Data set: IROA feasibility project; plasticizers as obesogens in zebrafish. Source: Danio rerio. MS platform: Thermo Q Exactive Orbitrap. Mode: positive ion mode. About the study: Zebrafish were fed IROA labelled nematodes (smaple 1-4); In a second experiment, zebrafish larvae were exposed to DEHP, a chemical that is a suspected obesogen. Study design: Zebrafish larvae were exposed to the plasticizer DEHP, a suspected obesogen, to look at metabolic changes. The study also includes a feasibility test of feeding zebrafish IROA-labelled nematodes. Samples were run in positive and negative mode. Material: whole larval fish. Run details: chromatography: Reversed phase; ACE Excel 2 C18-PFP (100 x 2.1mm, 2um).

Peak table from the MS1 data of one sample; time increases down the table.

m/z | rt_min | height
193.035 | 0.64 | 1.5e5
530.846 | 0.64 | 1.4e5
236.907 | 0.64 | 1.1e5
514.876 | 0.64 | 9.9e4
291.012 | 0.64 | 9.4e4
156.948 | 0.64 | 7.6e4
190.059 | 0.64 | 7.6e4
411.011 | 0.64 | 7.4e4
582.861 | 0.64 | 6.8e4
232.896 | 0.64 | 6.6e4
478.999 | 0.64 | 5.9e4
546.988 | 0.64 | 5.8e4
562.958 | 0.64 | 4.7e4
209.009 | 0.64 | 4.3e4
380.898 | 0.64 | 4.3e4
462.860 | 0.65 | 3.2e5
410.848 | 0.65 | 3.1e5
342.861 | 0.65 | 2.6e5
478.833 | 0.65 | 2.4e5
83.022 | 0.65 | 2.4e5
320.868 | 0.65 | 1.1e5
546.824 | 0.65 | 1.1e5
172.922 | 0.65 | 9.5e4
134.966 | 0.65 | 8.3e4
614.809 | 0.65 | 7.9e4
328.885 | 0.65 | 7.7e4
598.839 | 0.65 | 7.5e4
412.846 | 0.65 | 7.1e4
98.996 | 0.65 | 6.3e4
480.832 | 0.65 | 5.9e4
344.858 | 0.65 | 5.3e4
494.973 | 0.65 | 5.3e4
464.860 | 0.65 | 5.0e4
248.871 | 0.65 | 4.9e4
374.972 | 0.65 | 4.6e4
456.842 | 0.65 | 4.6e4
426.986 | 0.65 | 4.5e4
682.799 | 0.65 | 4.5e4
388.855 | 0.65 | 4.4e4
105.042 | 0.65 | 4.3e4
